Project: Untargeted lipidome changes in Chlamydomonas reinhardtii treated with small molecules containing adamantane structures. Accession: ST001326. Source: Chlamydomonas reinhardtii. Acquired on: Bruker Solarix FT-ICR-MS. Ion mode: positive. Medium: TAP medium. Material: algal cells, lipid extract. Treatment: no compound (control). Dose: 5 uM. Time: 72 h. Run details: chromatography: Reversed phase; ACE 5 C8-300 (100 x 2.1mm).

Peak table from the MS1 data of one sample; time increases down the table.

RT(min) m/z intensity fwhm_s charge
7.94 1932.074 5.4e6 10 -
7.95 1936.213 6.0e6 5 -
7.96 1927.916 4.2e6 12 -
7.99 647.407 2.8e6 5 2
8.05 1932.101 5.4e6 5 -
8.05 647.447 2.2e6 4 -
8.06 1936.275 5.9e6 5 -
8.17 1944.643 3.0e6 33 -
8.37 647.175 2.8e6 4 -
8.37 647.643 2.5e6 4 -
8.37 646.708 2.1e6 4 -
8.56 1932.060 5.5e6 28 -
8.56 647.239 2.4e6 9 -
8.58 1927.919 4.1e6 4 -
8.58 647.163 2.6e6 12 -
8.61 1923.761 3.0e6 39 -
8.66 1936.215 5.9e6 7 -
8.66 1940.407 4.6e6 7 -
8.70 1927.886 4.2e6 7 -
8.71 1944.617 2.9e6 7 -
8.72 647.194 2.5e6 7 -
8.80 1932.074 5.2e6 5 -
8.81 1936.250 5.9e6 5 -
8.81 647.095 2.5e6 9 -
8.83 1944.652 2.7e6 5 -
9.03 647.564 2.0e6 5 -
9.07 1932.060 5.4e6 16 -
9.08 1923.735 2.9e6 6 -
9.09 1936.234 5.8e6 16 -
9.09 647.066 2.9e6 5 -
9.09 647.532 2.3e6 6 -
9.11 647.021 2.7e6 5 -
9.11 646.554 1.9e6 6 -
9.13 1940.400 4.7e6 17 -
9.13 647.040 2.6e6 5 -
9.13 647.507 2.1e6 8 -
9.13 646.573 1.9e6 5 -
9.20 1936.208 6.0e6 17 -
9.20 1927.905 4.3e6 17 -
9.27 1923.741 2.9e6 7 -
9.29 647.058 2.2e6 5 -
9.31 1927.890 4.3e6 3 -
9.31 647.107 2.5e6 8 -
9.44 647.614 2.1e6 5 -
9.47 647.158 2.2e6 9 -
9.50 1923.776 2.9e6 13 -
9.50 647.217 2.3e6 5 -
9.51 647.638 2.1e6 5 -
9.51 646.701 2.0e6 7 -
9.62 1923.806 3.0e6 20 -
9.64 1927.941 4.1e6 7 -
9.65 647.093 2.7e6 9 -
9.74 647.144 2.7e6 5 -
9.74 646.674 2.1e6 5 -
9.80 1944.672 2.8e6 8 -
9.81 1940.461 4.6e6 8 -
9.98 1944.655 3.0e6 11 -
9.99 647.129 2.4e6 3 -
10.03 1927.930 4.3e6 21 -
10.03 647.189 2.6e6 5 2
10.34 1923.799 2.9e6 33 -
10.34 647.170 2.2e6 5 -
10.43 1923.820 2.8e6 7 -
10.53 1944.683 3.0e6 39 -
10.57 1936.272 6.0e6 53 -
10.57 1927.950 4.4e6 39 -
10.63 1932.098 5.6e6 51 -
10.65 1940.466 4.7e6 51 -
10.69 647.227 2.9e6 5 -
10.71 647.278 2.4e6 7 -
10.73 1923.830 3.0e6 7 -
10.74 1928.000 4.3e6 25 -
10.79 1940.523 4.6e6 25 -
10.82 646.717 2.0e6 4 2
10.84 1944.760 2.7e6 3 -
10.86 647.157 2.7e6 5 -
10.90 647.103 2.4e6 5 -
10.92 1936.299 6.2e6 6 -
10.92 1927.975 4.3e6 7 -
10.92 647.129 2.6e6 8 -
10.92 646.663 2.0e6 8 -
10.94 1923.832 2.9e6 6 -
11.03 1944.733 3.0e6 11 -
11.07 1928.043 4.4e6 3 -
11.13 1944.745 2.9e6 7 -
11.14 647.346 3.0e6 6 -
11.14 647.812 2.1e6 7 -
11.15 646.881 2.3e6 6 -
11.17 1940.538 4.6e6 7 -
11.26 1936.361 6.0e6 17 -
11.32 1932.186 5.4e6 17 -
11.32 1923.894 3.0e6 17 -
11.34 647.341 3.0e6 4 -
11.38 647.394 2.5e6 5 -
11.38 646.927 2.0e6 6 -
11.39 1944.763 3.0e6 17 -
11.44 1928.030 4.2e6 17 -
11.63 1932.112 5.4e6 4 -
11.69 1940.524 4.6e6 6 -
11.69 1944.730 3.0e6 7 -
11.75 1936.328 5.9e6 7 -
11.76 1932.127 5.5e6 15 -
11.76 1940.493 4.7e6 15 -
11.76 647.576 2.5e6 7 -
11.77 1927.972 4.2e6 15 -
11.78 647.998 2.0e6 5 -
11.87 647.539 2.7e6 7 -
11.88 647.697 2.1e6 3 -
11.89 647.622 2.3e6 5 -
11.93 1944.701 3.0e6 15 -
11.96 647.086 2.1e6 3 -
11.97 1923.835 2.9e6 15 -
12.00 647.598 2.4e6 3 -
12.00 648.065 2.1e6 4 -
12.00 647.135 2.0e6 4 -
12.03 1940.467 4.4e6 5 -
12.04 1936.278 5.9e6 4 -
12.07 1932.066 5.4e6 9 -
12.08 1932.105 5.2e6 4 -
12.08 1944.678 2.8e6 5 -
12.18 1927.913 4.2e6 37 -
12.21 1940.429 4.7e6 26 -
12.28 1923.773 3.0e6 26 -
12.31 647.578 2.4e6 7 -
12.43 1932.065 5.5e6 26 -
12.63 647.492 1.9e6 15 -
12.66 1940.441 4.7e6 23 -
12.66 1944.642 3.0e6 37 -
12.67 1923.785 3.0e6 10 -
12.81 1923.785 2.9e6 12 -
12.88 1944.659 2.9e6 33 -
12.91 1936.251 5.9e6 23 -
12.98 1923.752 3.0e6 6 -
13.07 1923.795 3.0e6 17 -
13.09 1927.927 4.2e6 33 -
13.11 1932.089 5.4e6 17 -
13.16 647.288 2.6e6 5 -
13.17 1940.449 4.6e6 13 -
13.20 647.398 1.9e6 5 -
13.21 1936.261 5.9e6 17 -
13.23 647.317 2.5e6 4 -
13.35 1923.783 3.2e6 47 -
13.51 1940.402 4.8e6 9 -
13.53 647.463 2.9e6 5 -
13.78 1944.655 3.0e6 49 -
13.88 1936.254 6.0e6 47 -
13.98 646.972 2.1e6 2 -
14.22 1932.075 5.4e6 21 -
14.34 1932.093 5.4e6 15 -
14.39 647.267 2.7e6 6 -
14.39 647.735 2.0e6 6 -
14.42 1923.790 2.9e6 33 -
14.53 647.741 2.1e6 7 -
14.59 1936.285 6.1e6 23 -
14.63 1940.478 4.6e6 20 -
14.63 1944.689 3.0e6 23 -
14.63 647.375 2.4e6 5 -
14.63 647.841 1.9e6 6 -
14.63 646.908 1.9e6 4 -
14.65 1932.112 5.5e6 20 -
14.81 647.293 2.2e6 7 -
14.86 647.236 2.5e6 11 -
14.92 647.206 2.4e6 5 -
14.92 646.741 2.1e6 7 -
15.07 646.801 2.2e6 7 -
15.07 647.738 2.1e6 7 -
15.10 1936.278 5.9e6 27 -
15.16 1927.948 4.3e6 27 -
15.20 1932.100 5.5e6 49 -
15.20 1940.471 4.7e6 27 -
15.35 1944.682 2.9e6 45 -
15.35 647.349 2.4e6 5 -
15.48 647.327 2.4e6 3 -
15.48 646.863 2.0e6 6 -
15.53 647.304 2.8e6 5 -
15.58 1944.666 3.0e6 12 -
15.67 1936.267 6.0e6 21 -
15.67 1940.462 4.9e6 19 -
15.67 1927.931 4.4e6 20 -
15.68 1936.300 6.0e6 4 -
15.71 1940.492 4.5e6 4 -
15.81 1940.498 4.7e6 6 -
15.82 1936.305 5.9e6 6 -
15.82 1932.130 5.4e6 6 -
15.85 1927.970 4.1e6 7 -
15.87 647.386 2.8e6 5 -
15.87 647.853 2.1e6 5 -
15.89 647.408 2.2e6 5 -
15.92 1927.945 4.4e6 31 -
15.95 646.893 2.1e6 4 -
15.96 1940.466 4.7e6 31 -
15.98 1936.275 6.0e6 31 -
15.99 1923.823 3.1e6 5 -
16.07 1923.806 3.0e6 31 -
16.14 647.653 2.1e6 5 -
16.15 647.632 2.8e6 9 -
16.21 647.183 2.3e6 7 -
16.26 647.165 2.1e6 11 -
16.40 647.181 2.1e6 7 -
16.42 647.652 2.5e6 8 -
16.52 648.162 2.2e6 5 -
16.54 1923.831 2.9e6 16 -
16.56 647.118 2.2e6 5 -
16.65 647.447 2.4e6 4 -
16.72 1927.972 4.3e6 23 -
16.74 1923.844 2.8e6 5 -
16.76 1940.495 4.6e6 23 -
16.83 1936.331 5.9e6 4 -
16.83 1932.158 5.4e6 4 -
16.84 1940.524 4.8e6 4 -
16.84 1928.002 4.2e6 4 -
16.85 1944.735 3.0e6 4 -
16.88 647.482 2.5e6 8 -
16.96 1940.560 4.7e6 29 -
16.96 647.508 2.1e6 5 -
16.98 1923.865 3.0e6 7 -
17.07 647.400 2.8e6 3 -
17.11 1932.195 5.6e6 21 -
17.11 1928.035 4.4e6 27 -
17.15 1944.765 3.0e6 36 -
17.15 766.979 2.0e6 9 -
17.18 647.505 2.3e6 5 -
17.18 647.972 2.0e6 6 -
17.28 1923.900 3.0e6 27 -
17.32 647.838 2.4e6 5 -
17.37 647.486 2.4e6 5 -
17.41 1936.360 6.3e6 36 -
17.41 1928.010 4.2e6 8 -
17.49 647.391 2.5e6 11 -
17.51 1940.509 4.8e6 20 -
17.52 647.321 2.3e6 5 -
17.59 1944.721 3.0e6 20 -
17.66 1932.140 5.6e6 22 -
17.72 1936.315 6.0e6 22 -
17.80 646.867 2.0e6 5 -
17.83 647.374 2.4e6 3 -
17.86 1187.761 2.0e6 8 -
17.87 1936.253 6.0e6 6 -
17.87 583.365 2.0e6 55 -
17.88 583.399 2.3e6 56 1
17.88 583.382 2.1e6 37 -
17.92 1186.813 2.5e6 15 -
17.95 567.405 4.9e6 19 1
17.96 567.376 4.6e6 12 1
17.96 567.347 3.4e6 20 1
17.96 1187.816 2.2e6 15 1
17.97 583.381 2.0e6 14 -
17.98 567.391 4.6e6 23 1
18.01 1932.104 5.3e6 7 -
18.02 647.311 2.1e6 7 -
18.06 601.344 7.3e6 29 -
18.06 300.693 4.2e6 29 1
18.07 601.371 8.8e6 29 -
18.08 601.391 9.3e6 31 1
18.09 602.347 3.3e6 28 1
18.10 602.374 4.1e6 29 -
18.11 601.409 9.2e6 29 1
18.11 650.424 2.5e6 25 1
18.12 1936.282 5.9e6 21 -
18.18 1932.109 5.4e6 9 -
18.22 647.594 2.0e6 5 -
18.23 646.632 2.1e6 8 2
18.24 1940.450 4.7e6 11 -
18.24 647.568 2.1e6 6 -
18.30 1936.266 6.0e6 21 -
18.30 1932.095 5.6e6 19 -
18.30 1944.658 2.8e6 7 -
18.31 1923.837 3.0e6 5 -
18.32 1927.947 4.3e6 37 -
18.33 1936.307 5.9e6 5 -
18.42 1940.490 4.6e6 11 -
18.42 647.126 1.9e6 5 -
18.43 602.393 2.5e6 18 -
18.44 647.103 2.6e6 3 -
18.47 1923.807 3.0e6 41 -
18.48 774.485 3.4e6 13 1
18.48 774.380 2.1e6 13 1
18.49 774.432 2.1e6 13 -
18.50 1944.665 2.8e6 5 -
18.50 647.219 2.8e6 3 -
18.58 1944.684 2.8e6 10 -
18.59 1932.077 5.5e6 11 -
18.59 1927.921 4.2e6 11 -
18.62 1932.106 5.4e6 10 -
18.62 1940.473 4.6e6 10 -
18.62 647.180 2.6e6 4 -
18.63 1936.281 6.0e6 10 -
18.70 1927.941 4.2e6 20 -
18.79 647.324 2.5e6 3 -
18.79 647.791 1.9e6 3 -
18.80 1944.668 2.9e6 12 -
18.85 1936.272 5.9e6 7 -
18.88 1932.097 5.3e6 7 -
18.90 647.296 2.3e6 6 -
18.90 647.764 2.0e6 3 -
18.98 1936.285 6.0e6 11 -
19.01 1923.815 3.0e6 11 -
19.03 1927.960 4.2e6 25 -
19.03 646.899 2.1e6 5 -
19.04 1932.110 5.3e6 11 -
19.05 1944.695 2.7e6 5 -
19.06 647.567 2.1e6 4 -
19.15 647.006 2.5e6 6 -
19.15 646.540 2.0e6 6 -
19.22 1923.825 2.9e6 9 -
19.22 647.031 2.7e6 3 -
19.25 1944.695 2.9e6 13 -
19.28 647.071 2.2e6 6 -
19.30 1932.116 5.4e6 13 -
19.31 601.371 3.4e6 23 -
19.32 1940.482 4.6e6 13 -
19.33 601.391 4.0e6 28 -
19.34 601.343 2.7e6 29 -
19.35 647.054 2.2e6 5 -
19.38 601.409 3.3e6 29 -
19.39 776.502 6.4e6 13 1
19.39 646.941 2.1e6 3 -
19.40 776.395 4.1e6 14 1
19.41 776.446 3.6e6 9 1
19.41 388.233 2.2e6 14 2
19.42 776.476 6.0e6 15 -
19.45 734.409 8.5e6 13 1
19.45 734.382 7.9e6 13 1
19.45 734.338 6.1e6 13 1
19.45 367.201 3.3e6 13 2
19.46 734.435 7.0e6 13 1
19.56 1923.809 2.9e6 27 -
19.61 1940.472 4.8e6 21 -
19.64 1927.948 4.3e6 23 -
19.65 647.416 2.0e6 4 -
19.71 646.865 2.1e6 5 -
19.80 1936.302 6.0e6 12 -
19.80 1923.825 2.8e6 7 -
19.80 646.999 2.4e6 3 -
19.83 1944.700 3.0e6 12 -
19.87 646.859 2.6e6 7 -
19.90 1940.490 4.7e6 12 -
19.92 1932.133 5.5e6 19 -
19.93 646.806 2.4e6 7 -
19.95 1944.730 3.0e6 11 -
19.95 646.392 2.5e6 5 -
20.06 1944.748 2.7e6 7 -
20.10 1932.169 5.3e6 7 -
20.11 647.285 2.1e6 7 -
20.12 646.821 2.7e6 5 -
20.12 740.479 2.4e6 15 -
20.12 740.451 2.1e6 16 -
20.12 646.357 2.1e6 3 -
20.13 628.443 3.6e6 23 -
20.15 628.461 2.5e6 21 -
20.16 628.422 3.3e6 24 -
20.16 628.389 2.3e6 22 -
20.17 629.445 1.9e6 21 -
20.21 551.411 3.2e6 21 -
20.22 646.425 2.3e6 6 -
20.22 647.360 2.3e6 4 -
20.23 552.400 2.7e6 16 -
20.26 646.869 2.1e6 5 -
20.28 551.356 2.9e6 19 1
20.30 646.924 2.4e6 7 -
20.31 551.397 4.7e6 20 -
20.31 646.962 2.9e6 7 -
20.31 647.434 2.1e6 4 -
20.38 1940.525 4.6e6 35 -
20.42 1932.158 5.4e6 31 -
20.45 1944.737 3.0e6 24 -
20.47 646.826 2.6e6 7 -
20.48 1928.003 4.2e6 35 -
20.48 646.868 2.8e6 5 -
20.51 1923.867 2.9e6 39 -
20.63 760.369 1.2e7 11 1
20.63 380.219 5.3e6 11 2
20.63 765.429 3.3e6 12 -
20.63 796.511 2.9e6 4 -
20.64 765.404 3.0e6 15 1
20.64 926.479 2.4e6 3 -
20.64 765.323 2.2e6 12 -
20.65 646.809 2.2e6 7 -
20.67 1504.872 2.3e6 15 1
20.68 924.375 1.0e7 12 1
20.68 462.238 4.2e6 11 2
20.68 796.475 2.1e6 20 1
20.72 1940.503 4.7e6 7 -
20.73 796.521 4.6e6 13 -
20.73 796.429 2.7e6 17 1
20.74 1932.135 5.3e6 7 -
20.83 1932.113 5.3e6 9 -
20.85 1923.833 2.9e6 17 -
20.85 646.713 2.4e6 5 -
20.85 647.179 2.0e6 5 -
20.86 1936.287 5.8e6 9 -
20.86 768.401 2.5e6 7 1
20.86 381.219 2.4e6 6 -
20.87 762.331 7.8e6 6 -
20.87 381.264 4.4e6 4 -
20.87 190.622 3.6e6 4 -
20.88 767.338 4.8e6 15 1
20.88 768.431 3.8e6 11 -
20.88 383.703 2.1e6 17 2
20.89 762.302 1.1e7 5 1
